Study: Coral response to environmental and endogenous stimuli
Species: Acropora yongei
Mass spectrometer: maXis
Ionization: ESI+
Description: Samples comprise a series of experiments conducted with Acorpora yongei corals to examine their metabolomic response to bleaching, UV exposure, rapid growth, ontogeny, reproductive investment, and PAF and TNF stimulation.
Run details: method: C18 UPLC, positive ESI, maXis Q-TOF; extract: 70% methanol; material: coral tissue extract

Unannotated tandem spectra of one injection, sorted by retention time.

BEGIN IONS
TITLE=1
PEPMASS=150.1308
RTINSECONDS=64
107.0747 101
110.9791 115
116.9330 95
120.0790 93
121.0623 95
134.0975 334
134.9450 95
135.1058 999
135.9456 97
136.1075 97
137.8526 38
138.1823 34
150.1301 205
END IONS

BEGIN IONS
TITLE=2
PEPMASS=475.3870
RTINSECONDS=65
133.0483 534
145.0714 191
149.0454 782
200.0725 331
207.0698 751
208.0676 248
223.0650 999
224.0627 559
225.0777 308
226.0815 277
307.8499 205
367.9083 225
374.1991 200
473.3206 577
END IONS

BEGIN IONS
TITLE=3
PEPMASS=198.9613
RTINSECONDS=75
116.9338 345
120.9545 314
122.9505 458
125.9320 142
134.9478 234
138.9527 999
140.9615 563
152.9553 165
156.9643 356
158.9717 590
174.9739 331
175.9757 165
176.9844 303
186.9365 142
END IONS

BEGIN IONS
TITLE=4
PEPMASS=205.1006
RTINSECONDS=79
91.0534 167
93.0583 173
102.9682 181
103.0583 175
117.9924 223
118.0664 999
127.9883 165
130.0641 189
136.9406 167
136.9732 170
143.0719 545
144.0836 197
164.9067 162
165.9408 178
END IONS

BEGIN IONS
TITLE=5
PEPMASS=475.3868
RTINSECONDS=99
133.0522 625
149.0456 195
151.0353 182
167.0580 224
200.0617 208
202.0642 192
207.0688 807
223.0638 999
224.0699 208
225.0621 269
318.8513 171
332.3794 214
376.8783 190
473.3199 264
END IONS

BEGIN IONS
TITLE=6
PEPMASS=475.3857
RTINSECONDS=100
133.0508 193
149.0493 281
167.0564 234
200.0606 245
207.0692 742
208.0714 311
223.0658 999
224.0671 293
315.0922 175
356.8804 159
369.3949 170
391.4046 179
473.2007 195
473.3238 245
END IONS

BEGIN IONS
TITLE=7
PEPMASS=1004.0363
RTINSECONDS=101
107.9683 93
148.0542 56
161.0275 73
663.7522 95
758.7518 83
788.7377 60
802.7669 68
850.8594 116
863.6083 64
922.0311 97
943.9930 999
944.9993 160
945.0675 58
945.9730 99
END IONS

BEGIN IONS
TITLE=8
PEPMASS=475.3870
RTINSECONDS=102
149.0457 460
200.0614 232
203.1055 198
207.0692 999
208.0719 193
209.0607 179
223.0663 321
223.0950 179
315.8558 179
341.3678 179
358.8382 181
418.8169 187
424.8317 229
473.3207 393
END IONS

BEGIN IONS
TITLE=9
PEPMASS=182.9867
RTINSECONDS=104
88.9549 275
97.9587 461
106.9643 439
115.9695 248
116.9331 370
116.9721 412
122.9510 400
125.9745 248
133.9781 999
134.9432 282
134.9779 236
140.9595 252
142.9840 320
158.9733 294
END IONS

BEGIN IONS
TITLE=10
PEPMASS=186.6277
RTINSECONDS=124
97.9676 214
107.9662 171
115.9698 268
124.9742 171
125.9768 184
128.0189 179
132.9665 173
133.9814 999
140.9598 171
142.9875 355
143.9829 176
144.0005 230
158.9743 246
172.9610 184
END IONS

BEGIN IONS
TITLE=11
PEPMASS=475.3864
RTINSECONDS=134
133.0499 215
149.0479 355
167.0575 220
200.0624 197
207.0706 999
208.0672 363
209.0665 261
223.0607 825
224.0594 207
225.0769 174
281.1695 161
370.3438 184
380.0036 171
473.3201 378
END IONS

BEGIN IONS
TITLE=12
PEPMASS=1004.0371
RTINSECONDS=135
86.9106 196
501.8830 84
504.4364 193
704.7688 125
718.9084 93
830.1398 129
940.9988 263
941.5971 138
943.9987 999
944.1393 135
944.3350 106
944.9727 299
945.9884 235
949.3074 103
END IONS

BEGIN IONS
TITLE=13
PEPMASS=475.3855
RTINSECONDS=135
149.0437 405
160.0213 204
167.0578 186
200.0630 300
202.0614 270
207.0689 780
208.0674 363
223.0653 999
224.0641 261
314.8536 204
342.8250 195
347.4019 234
357.8883 213
473.3193 432
END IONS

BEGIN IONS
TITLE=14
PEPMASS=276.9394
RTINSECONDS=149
112.0487 197
134.9441 999
149.9221 210
152.9500 193
153.0425 187
168.9874 187
178.9718 219
198.9642 232
203.9087 213
208.9007 210
212.9225 313
213.9239 348
234.9096 210
234.9584 203
END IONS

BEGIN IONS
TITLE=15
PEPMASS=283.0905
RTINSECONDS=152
99.9852 135
119.0333 162
136.0639 999
137.0638 389
171.9232 142
185.9445 162
193.9392 135
202.9547 140
230.9275 144
234.9032 173
243.9252 160
244.9177 138
245.8904 146
250.9908 140
END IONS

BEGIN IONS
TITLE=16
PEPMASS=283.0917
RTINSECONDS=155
102.9835 156
111.1217 161
119.0360 207
128.9831 161
136.0634 999
171.1233 205
178.8973 159
185.9311 172
215.0928 164
222.9355 312
224.8920 156
235.8989 164
244.9241 187
269.9230 292
END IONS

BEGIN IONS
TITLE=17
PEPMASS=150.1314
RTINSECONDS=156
91.0553 122
107.0499 104
110.0376 113
116.9334 83
118.0702 115
120.0820 118
121.0864 113
121.9684 120
134.0963 337
135.1064 999
136.9894 51
137.0104 48
148.1098 99
150.1289 168
END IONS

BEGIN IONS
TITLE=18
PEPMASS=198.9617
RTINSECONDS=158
116.9342 448
120.9580 247
122.9508 903
134.9425 286
138.9530 252
139.9579 260
140.9608 999
150.9559 299
152.9530 258
156.9643 926
158.9721 388
170.9618 250
174.9737 716
176.9810 429
END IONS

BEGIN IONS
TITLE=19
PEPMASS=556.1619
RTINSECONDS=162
119.0362 157
136.0627 999
137.0620 99
216.0921 85
225.0922 85
264.0876 101
384.8527 95
391.4200 90
410.1481 93
412.2992 122
429.1532 98
431.3080 101
450.8634 106
456.2928 88
END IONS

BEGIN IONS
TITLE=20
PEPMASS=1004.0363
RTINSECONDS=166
186.0859 191
303.2163 73
303.7537 78
655.8128 98
731.3199 118
751.4176 156
779.1751 120
887.6280 128
943.9873 999
945.0046 241
945.1550 68
945.9980 108
949.8965 70
976.7466 70
END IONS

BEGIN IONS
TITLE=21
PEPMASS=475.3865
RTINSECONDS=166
149.0456 346
207.0706 999
209.0684 239
223.0653 739
225.0798 297
226.0725 224
247.9579 174
293.8602 182
301.0612 166
362.8450 190
362.8754 177
366.8745 208
389.3322 195
473.3148 562
END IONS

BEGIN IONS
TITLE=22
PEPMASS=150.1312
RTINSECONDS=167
88.9559 63
106.0654 74
107.0747 61
108.0799 61
116.9313 114
118.0738 62
120.0834 128
121.0843 96
134.0968 576
134.9422 53
135.1056 999
136.1058 229
148.1123 91
150.1287 207
END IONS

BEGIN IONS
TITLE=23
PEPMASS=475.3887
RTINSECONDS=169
207.0685 383
223.0653 999
224.0629 268
241.0683 166
255.1481 182
272.6982 246
297.8997 195
301.1165 177
318.3434 201
356.8953 187
376.6670 230
381.1530 198
404.3972 169
473.3157 265
END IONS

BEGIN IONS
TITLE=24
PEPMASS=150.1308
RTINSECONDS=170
105.0611 65
106.0657 52
116.9355 63
116.9678 59
118.0681 78
118.9281 54
120.0827 211
133.0927 54
134.0976 365
134.9418 52
135.1050 999
136.1091 98
138.0911 52
150.1300 178
END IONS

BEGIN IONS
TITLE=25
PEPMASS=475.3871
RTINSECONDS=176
133.0516 462
149.0443 552
155.0011 202
159.0937 217
207.0681 618
223.0649 999
224.0636 301
225.0561 298
225.0791 258
300.6917 239
317.8392 199
359.8035 236
365.3702 226
473.3236 741
END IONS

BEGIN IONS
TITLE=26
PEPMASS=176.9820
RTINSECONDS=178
105.0762 193
117.9340 200
118.9232 186
134.9418 295
136.9452 186
138.9525 308
139.9519 213
140.9624 193
156.9650 999
158.9701 494
159.9734 224
160.9162 207
168.9692 224
174.9778 264
END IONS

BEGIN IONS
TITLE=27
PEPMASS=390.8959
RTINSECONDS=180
130.0658 466
149.0237 999
150.0294 405
183.1709 439
197.9443 520
200.0031 479
215.9487 621
286.9655 439
289.9264 506
294.8984 709
295.8971 520
302.9392 419
347.1846 432
355.0142 601
END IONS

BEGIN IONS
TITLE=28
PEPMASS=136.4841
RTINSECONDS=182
88.9510 191
97.9600 203
106.9628 340
110.9779 170
115.9478 170
115.9735 218
116.9342 999
121.0427 182
121.0897 289
124.9731 283
126.9750 209
133.9809 271
134.0980 176
134.9417 495
END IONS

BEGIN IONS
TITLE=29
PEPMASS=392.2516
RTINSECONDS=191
116.0731 324
149.0274 999
230.9338 497
298.1857 542
311.1678 462
312.9044 311
319.0999 346
328.2405 306
334.7111 453
343.2230 320
343.7136 417
354.8677 386
357.3877 337
367.4235 360
END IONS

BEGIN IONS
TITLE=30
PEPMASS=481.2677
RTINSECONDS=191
129.1024 170
140.0389 181
249.1155 178
294.9048 220
307.7694 186
307.8846 198
325.9298 186
337.2834 206
354.8452 181
366.0895 184
378.1630 200
413.2372 181
479.1803 209
481.2615 999
END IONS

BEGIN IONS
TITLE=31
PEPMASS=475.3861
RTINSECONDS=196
149.0462 268
202.0602 295
207.0697 999
223.0672 796
224.0705 289
225.0663 418
248.8708 203
267.0424 191
290.8693 203
327.8479 230
343.8356 221
344.8127 221
352.8128 233
473.3144 826
END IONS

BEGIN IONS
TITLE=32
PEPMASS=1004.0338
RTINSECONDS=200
686.3157 113
746.3585 162
757.6445 118
786.6205 113
788.8771 110
796.1492 136
849.8028 98
852.2180 147
920.7379 98
943.9971 999
944.9965 453
946.0122 153
949.0691 95
958.5775 165
END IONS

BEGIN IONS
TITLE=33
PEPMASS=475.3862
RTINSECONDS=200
149.0451 579
150.0513 196
200.0634 171
207.0698 999
208.0657 193
223.0616 417
223.0902 190
224.0615 364
225.0811 280
267.1161 297
318.1660 227
413.2862 182
421.7892 174
473.3160 434
END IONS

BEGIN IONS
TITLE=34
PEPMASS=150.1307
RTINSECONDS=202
91.0592 71
94.0651 61
103.0563 63
107.0727 59
118.9325 62
119.0715 73
120.0839 191
121.0909 76
132.0914 60
134.0990 451
134.9464 68
135.1064 999
136.1082 189
146.8772 59
END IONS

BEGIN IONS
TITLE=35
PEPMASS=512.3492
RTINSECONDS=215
116.0761 310
143.1181 483
171.1138 999
172.1174 507
199.1811 190
215.1044 267
229.1556 267
239.1763 554
273.0135 190
273.9219 196
284.1949 929
285.2052 252
330.9937 185
454.3564 190
END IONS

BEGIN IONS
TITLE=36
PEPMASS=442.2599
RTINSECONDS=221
132.9321 191
137.1292 185
184.0739 999
184.1417 196
185.0895 237
196.9135 188
248.8769 196
259.1949 170
272.1954 202
292.8410 205
315.3322 185
329.0018 234
330.8670 185
340.8601 182
END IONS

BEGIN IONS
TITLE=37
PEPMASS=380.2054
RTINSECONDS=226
123.1251 506
202.0630 481
223.9091 408
280.8593 390
290.9066 378
297.1240 421
302.2365 451
308.9124 408
313.2094 999
319.8900 384
322.0185 390
323.2231 445
335.1454 372
338.8841 506
END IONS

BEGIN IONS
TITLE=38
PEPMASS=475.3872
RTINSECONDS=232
129.1007 194
133.0514 321
200.0593 370
207.0704 950
208.0701 318
223.0645 999
224.0634 271
318.9437 200
322.9046 191
345.1098 185
353.1492 210
405.2540 228
459.8667 197
473.3208 228
END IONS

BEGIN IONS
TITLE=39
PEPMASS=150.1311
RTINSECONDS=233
91.0596 72
94.0728 50
105.0722 67
106.0649 63
107.0725 51
115.0558 62
116.9334 63
118.0638 54
120.0820 255
134.0978 690
135.1062 999
136.1100 184
148.1155 80
150.1275 152
END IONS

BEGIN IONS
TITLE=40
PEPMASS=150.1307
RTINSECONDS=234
91.0554 62
92.0627 45
104.0080 55
105.0561 64
106.0664 162
107.0747 62
108.0820 52
116.9347 43
118.0703 46
120.0824 143
134.0983 601
134.9464 50
135.1061 999
136.1091 155
END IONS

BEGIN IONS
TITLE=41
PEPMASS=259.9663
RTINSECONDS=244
101.9501 342
114.9555 185
135.9433 157
152.9343 163
200.9255 999
200.9537 203
216.9238 291
217.9392 157
234.9403 251
236.9471 417
242.9475 163
248.9460 208
252.9513 174
254.9600 205
END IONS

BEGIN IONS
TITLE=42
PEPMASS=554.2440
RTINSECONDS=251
137.0610 582
165.0903 191
231.1804 353
249.1854 405
277.1787 999
278.1810 303
295.1955 297
351.2188 482
376.8873 220
419.9071 194
422.2758 185
423.3684 229
455.1037 206
521.8149 188
END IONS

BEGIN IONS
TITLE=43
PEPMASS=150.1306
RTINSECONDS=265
91.0534 39
105.0559 35
106.0661 65
115.0601 41
119.0866 40
120.0810 195
122.0610 38
134.0990 505
134.9427 52
135.0375 34
135.1057 999
135.1416 35
136.1089 120
150.1306 193
END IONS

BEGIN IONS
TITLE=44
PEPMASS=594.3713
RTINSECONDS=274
104.1095 577
132.1022 379
133.1112 181
170.0525 141
381.1646 155
417.8868 155
451.8489 155
464.1788 149
484.9396 164
498.1186 181
519.3130 161
558.3381 609
576.3541 999
577.3512 238
END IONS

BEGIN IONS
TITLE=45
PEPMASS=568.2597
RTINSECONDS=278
88.0609 88
137.0604 305
203.1789 134
249.1854 347
259.1673 120
277.1818 999
278.1837 224
295.1918 96
351.2162 758
352.2236 223
358.8716 88
383.2412 217
393.9557 106
432.8468 113
END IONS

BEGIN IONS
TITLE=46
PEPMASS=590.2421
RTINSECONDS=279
171.1050 108
184.0769 157
207.9992 277
249.1626 120
277.1832 186
278.1894 102
279.1939 135
282.0343 177
333.3804 104
349.2133 114
405.2235 999
406.2310 269
407.2292 100
485.2081 102
END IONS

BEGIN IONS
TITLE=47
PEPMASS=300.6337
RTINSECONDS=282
125.0018 419
161.1309 307
174.1460 357
182.9797 303
184.0757 319
209.1309 419
226.1170 290
231.1214 307
240.1022 323
244.1346 999
248.9443 294
251.9127 294
252.7188 311
279.0578 386
END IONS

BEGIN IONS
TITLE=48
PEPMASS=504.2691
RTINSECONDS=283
138.1309 197
228.0277 230
247.0937 194
340.9006 194
343.1900 220
350.8603 197
357.8734 194
370.9109 236
392.4051 194
397.9635 223
399.4378 226
486.2531 194
487.2606 200
504.2650 999
END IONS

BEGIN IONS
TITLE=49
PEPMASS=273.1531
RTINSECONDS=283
99.0375 515
99.9904 753
118.0003 842
152.0766 529
159.0786 500
169.0392 522
192.9424 731
214.9265 999
223.1109 552
226.1273 522
230.9295 559
231.1410 879
242.9196 679
244.1326 865
END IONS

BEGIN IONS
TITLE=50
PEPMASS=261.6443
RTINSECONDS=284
133.0354 234
144.0019 220
162.0100 196
179.9557 196
179.9797 313
184.9041 200
200.9250 999
203.0287 282
218.9404 338
236.9530 207
238.9132 262
239.9109 196
254.9541 210
259.9515 207
END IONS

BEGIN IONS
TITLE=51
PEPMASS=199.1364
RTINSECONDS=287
116.9334 523
120.9540 566
122.9512 999
134.9462 308
138.9548 299
138.9632 339
140.9602 756
148.9764 514
156.9630 539
158.9720 946
159.9734 318
174.9735 451
175.9734 305
176.9807 417
END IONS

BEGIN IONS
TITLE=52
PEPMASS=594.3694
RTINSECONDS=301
104.1099 299
118.9716 209
132.1005 202
199.1063 177
274.0900 193
279.1941 173
300.8955 180
328.8539 193
346.9497 177
377.2381 215
408.7711 202
552.5543 180
576.3547 190
594.3630 999
END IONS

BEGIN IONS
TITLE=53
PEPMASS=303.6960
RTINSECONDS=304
123.0831 182
138.9718 182
178.1714 203
179.1446 206
184.0729 999
204.9559 188
220.9433 209
226.9081 260
230.9037 197
241.1610 180
252.0833 197
252.9498 188
260.9118 191
263.9067 180
END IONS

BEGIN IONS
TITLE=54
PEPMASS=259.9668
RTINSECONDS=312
98.9741 196
116.9350 203
124.9780 237
134.9404 190
144.1046 200
156.9622 240
182.9150 200
191.0266 200
194.9107 349
198.9163 427
200.9281 417
218.9369 186
234.9476 196
236.9475 999
END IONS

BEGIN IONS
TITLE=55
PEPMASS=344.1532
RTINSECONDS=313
97.0277 306
147.0311 999
156.0372 597
159.0002 394
176.0367 218
201.0034 315
213.1620 224
228.0539 442
229.0566 227
237.0634 233
263.1210 563
288.9343 239
289.1518 288
293.0539 345
END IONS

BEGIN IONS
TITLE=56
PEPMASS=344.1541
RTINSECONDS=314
131.0056 282
147.0335 814
156.0382 999
201.0096 212
228.0575 779
237.0648 345
243.0128 194
262.8701 179
263.1235 729
264.1299 227
289.1552 190
293.0576 247
311.0665 242
344.1515 441
END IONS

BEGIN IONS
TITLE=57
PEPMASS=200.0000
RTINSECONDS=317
114.9514 190
115.9736 196
116.9314 292
120.9561 350
122.9512 671
140.9606 549
148.9797 276
150.9581 280
156.9622 588
158.9704 999
168.9658 308
174.9764 215
176.9801 491
194.9082 231
END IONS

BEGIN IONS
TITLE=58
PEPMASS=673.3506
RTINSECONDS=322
119.0868 743
131.0836 541
157.1011 434
159.1163 528
163.0595 526
175.1489 523
187.1151 424
187.1493 591
215.1808 774
229.1935 999
239.1795 466
257.1894 868
258.1952 520
275.2012 573
END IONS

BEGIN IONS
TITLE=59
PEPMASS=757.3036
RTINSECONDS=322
121.0995 142
279.0377 178
304.9688 169
321.0468 599
339.0658 125
353.0854 137
381.0743 144
388.1784 137
455.1043 999
473.1183 197
518.2836 149
595.2597 135
711.2899 238
713.3324 152
END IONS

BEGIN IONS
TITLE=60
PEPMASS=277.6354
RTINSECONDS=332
99.9923 518
121.0251 474
124.9979 787
152.9515 591
162.9389 853
181.0270 999
198.9563 678
212.9505 598
215.0518 474
215.9467 591
225.0860 496
234.9217 481
234.9522 663
256.0005 583
END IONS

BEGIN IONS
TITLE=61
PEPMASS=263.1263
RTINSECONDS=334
96.0206 250
102.0143 366
112.9909 189
117.0258 192
118.0307 197
121.0316 195
131.0022 999
138.0243 314
147.0315 810
156.0370 932
157.0319 189
159.1739 186
194.9411 192
229.9126 206
END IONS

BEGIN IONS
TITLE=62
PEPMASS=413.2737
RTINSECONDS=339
91.0610 150
107.0890 96
119.0869 999
120.0955 165
133.0605 96
135.0841 105
171.0087 98
197.7829 107
255.9336 110
267.1559 104
306.8831 114
316.8506 102
334.8629 165
370.8785 193
END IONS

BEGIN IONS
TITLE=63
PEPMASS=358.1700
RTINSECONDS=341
131.0044 186
147.0329 415
156.0376 999
158.9986 181
196.1111 274
203.0224 140
210.0488 117
219.0508 135
228.0585 605
237.0606 300
261.0305 154
277.1393 744
293.0558 355
317.1793 158
END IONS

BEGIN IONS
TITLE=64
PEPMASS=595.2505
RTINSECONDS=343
158.9989 332
173.0106 230
199.0285 146
217.0388 231
219.0183 152
275.0428 539
293.0544 999
294.0979 145
311.0657 437
313.1476 585
314.1523 153
331.1554 379
355.1560 137
373.1750 137
END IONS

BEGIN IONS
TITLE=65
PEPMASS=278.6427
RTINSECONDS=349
105.0709 141
109.0261 128
119.0859 133
131.0026 999
132.0077 150
133.0066 128
147.0311 417
149.0133 344
156.0371 836
157.0374 140
158.9973 154
191.0223 148
203.0253 181
221.0329 109
END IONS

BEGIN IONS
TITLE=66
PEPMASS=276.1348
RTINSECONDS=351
97.0311 218
101.0099 102
119.0193 153
131.0031 436
147.0339 333
149.0094 184
156.0375 999
158.9959 139
184.0746 158
191.0221 156
205.0328 112
212.9478 112
213.9234 107
230.9551 103
END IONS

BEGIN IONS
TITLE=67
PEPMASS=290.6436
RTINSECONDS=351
104.1090 477
109.1031 310
112.9910 698
121.0208 352
131.0017 317
136.9319 333
139.0455 250
162.9458 371
180.9600 314
184.0760 999
192.9588 451
198.9702 298
210.9715 448
236.9832 330
END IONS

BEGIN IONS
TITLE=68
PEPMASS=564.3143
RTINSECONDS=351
104.1091 777
143.0935 79
146.9827 290
189.0048 72
261.0179 77
282.2050 83
306.1308 77
313.2050 88
346.1569 72
477.1222 81
505.2336 999
506.2383 184
506.2863 78
524.3135 72
END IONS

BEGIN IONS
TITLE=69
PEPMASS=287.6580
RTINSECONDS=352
104.1104 721
105.0743 523
132.1019 919
152.9491 801
158.0437 714
160.0658 769
162.9502 579
165.9562 523
178.1117 999
206.9294 579
216.9176 507
234.1339 824
239.9171 539
279.0811 587
END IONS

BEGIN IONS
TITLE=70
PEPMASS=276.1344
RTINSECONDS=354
98.9772 355
117.0776 206
131.0033 999
147.0329 245
149.0139 220
152.9889 237
156.0371 277
165.0089 169
170.9989 216
191.0242 214
194.9374 157
217.0406 162
235.0983 205
253.1077 210
END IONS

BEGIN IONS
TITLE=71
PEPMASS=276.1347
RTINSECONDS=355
131.0014 999
133.1027 349
137.0627 186
140.9881 175
147.0335 237
149.0134 322
152.9843 262
156.0373 345
203.0247 194
205.0375 210
227.0190 221
235.1017 345
251.0952 200
253.1152 603
END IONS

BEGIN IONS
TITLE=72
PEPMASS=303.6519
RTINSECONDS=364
104.1106 228
112.9925 359
125.0006 260
162.9488 309
166.0661 502
180.9606 235
181.0246 210
184.0741 999
192.9607 193
206.9179 180
209.0538 183
212.2375 371
240.1027 620
262.9280 289
END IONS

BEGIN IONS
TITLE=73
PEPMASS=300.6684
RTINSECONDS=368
104.1097 789
112.9905 307
119.0888 247
131.0048 232
132.1032 999
158.0461 240
184.0735 438
184.1066 266
194.9074 337
198.9125 258
260.8860 251
267.9242 247
289.1135 262
291.1372 251
END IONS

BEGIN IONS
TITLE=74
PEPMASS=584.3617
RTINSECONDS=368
104.1087 156
107.0870 93
139.0164 109
234.1324 93
240.0989 139
294.9597 96
305.1565 103
426.2804 90
427.0244 103
481.2524 100
521.5145 112
525.2849 999
526.2852 446
527.2932 212
END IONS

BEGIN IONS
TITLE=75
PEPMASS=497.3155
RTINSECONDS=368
104.1034 68
124.9993 225
141.0085 65
177.1660 69
179.1396 71
184.0753 999
185.0832 82
186.0723 108
187.1053 79
315.9439 69
317.1867 88
328.8935 76
420.4984 69
463.3024 100
END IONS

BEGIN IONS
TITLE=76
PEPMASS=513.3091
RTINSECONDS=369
95.0888 127
104.1066 172
119.0865 125
137.0965 144
159.0434 168
184.0714 120
243.2017 122
381.2031 158
392.9648 132
406.9380 151
424.1626 125
446.8115 153
465.1306 137
513.3027 999
END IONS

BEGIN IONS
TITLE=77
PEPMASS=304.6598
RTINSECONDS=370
112.9917 211
125.0017 298
136.9317 150
158.0395 171
159.1187 203
166.0638 207
181.0261 363
181.0545 201
184.0737 777
209.0071 199
210.9689 215
212.2399 179
240.0995 999
253.1129 179
END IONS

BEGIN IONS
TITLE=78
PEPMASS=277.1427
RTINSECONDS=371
93.0713 200
102.0365 185
112.9929 267
119.0193 198
131.0032 999
138.0232 200
147.0343 185
149.0112 362
155.0829 185
156.0354 619
159.0011 231
181.1295 193
194.9376 193
233.0279 241
END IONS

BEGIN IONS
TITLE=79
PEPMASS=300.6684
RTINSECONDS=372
104.1073 999
107.0459 317
132.1062 573
160.0636 391
177.0628 504
185.1424 321
193.1063 348
209.0529 578
232.1230 352
234.1398 652
236.9289 452
243.1400 330
256.0066 613
262.1302 317
END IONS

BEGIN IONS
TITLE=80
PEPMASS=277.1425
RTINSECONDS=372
99.9905 226
101.8638 246
102.0145 223
119.0867 206
131.0038 999
134.0750 226
134.9960 209
156.0362 408
170.9438 236
170.9984 219
186.9328 230
209.0344 236
217.0441 226
247.9204 236
END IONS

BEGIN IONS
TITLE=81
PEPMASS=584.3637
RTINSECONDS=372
257.1101 50
277.0866 48
335.1199 47
346.8461 53
351.6997 55
425.2611 76
426.2725 52
452.7971 63
481.2491 141
481.4444 59
482.2672 62
525.2817 999
526.2850 376
545.3831 69
END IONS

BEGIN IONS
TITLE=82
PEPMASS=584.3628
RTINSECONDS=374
104.1107 266
147.0219 189
175.0664 204
197.0336 174
313.2718 174
339.1355 171
392.8861 165
459.2472 165
460.2487 177
481.2338 275
525.2874 999
526.2835 358
527.2976 251
544.3468 180
END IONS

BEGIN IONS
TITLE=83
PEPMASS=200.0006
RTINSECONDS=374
114.1078 240
120.9463 209
122.9526 306
134.9474 189
138.9589 196
139.9518 203
140.9603 865
148.9758 189
156.9663 354
157.9586 268
158.9732 999
168.9650 354
176.9840 367
178.9852 213
END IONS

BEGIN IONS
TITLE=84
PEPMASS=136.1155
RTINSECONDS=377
106.0045 131
106.0639 211
106.9603 95
107.0768 107
115.9713 116
116.9356 91
120.0812 118
121.0895 999
122.0937 97
124.0166 110
126.0058 122
133.9759 158
134.1003 112
136.1130 312
END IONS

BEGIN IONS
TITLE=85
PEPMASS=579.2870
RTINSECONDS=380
149.0251 67
169.0508 70
230.9958 181
249.0023 79
341.0459 103
353.2674 999
353.3366 60
354.2717 262
369.0045 93
372.2662 91
384.2049 59
453.1948 69
464.3714 59
579.2811 139
END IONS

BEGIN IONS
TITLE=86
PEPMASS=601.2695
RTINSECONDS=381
210.9912 52
216.1798 52
217.0527 47
255.1261 67
270.9836 58
278.9513 52
341.0328 57
343.1419 56
360.9995 47
368.6834 56
393.2332 48
413.1482 48
445.2668 65
601.2627 999
END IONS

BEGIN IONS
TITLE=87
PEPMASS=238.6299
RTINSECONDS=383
118.9218 794
122.9099 93
127.0611 99
133.0421 105
136.9317 999
154.1622 92
154.9439 424
172.9503 93
177.1023 105
177.9588 95
183.9121 147
192.9630 201
194.9761 274
225.9516 98
END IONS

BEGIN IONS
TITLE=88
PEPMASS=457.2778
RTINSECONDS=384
145.9997 54
169.0261 29
176.9932 124
195.0046 38
266.2822 58
284.2938 49
337.2650 39
399.2274 83
411.0431 30
417.2378 999
418.2415 50
433.2015 44
452.2087 36
455.2983 32
END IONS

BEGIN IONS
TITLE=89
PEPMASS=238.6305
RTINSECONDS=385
95.0539 168
98.0240 210
109.0493 269
111.0279 343
112.9591 184
118.0536 404
118.9210 201
120.0355 199
127.0606 999
136.0656 533
136.9349 422
153.0227 197
159.0760 477
167.0422 190
END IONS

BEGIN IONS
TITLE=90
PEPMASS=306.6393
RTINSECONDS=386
125.0016 306
136.9327 999
154.9410 399
159.1263 218
181.0240 338
184.0725 259
192.9591 245
210.9706 256
228.9775 239
229.9792 309
240.0997 719
241.1096 253
258.0362 265
282.1146 280
END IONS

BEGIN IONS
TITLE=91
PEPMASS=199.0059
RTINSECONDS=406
122.9507 368
138.9534 820
140.9607 999
141.9580 195
148.9774 205
156.9599 465
158.9728 778
160.9695 182
164.9402 182
166.9681 176
174.9734 520
174.9982 397
175.9720 225
176.9800 384
END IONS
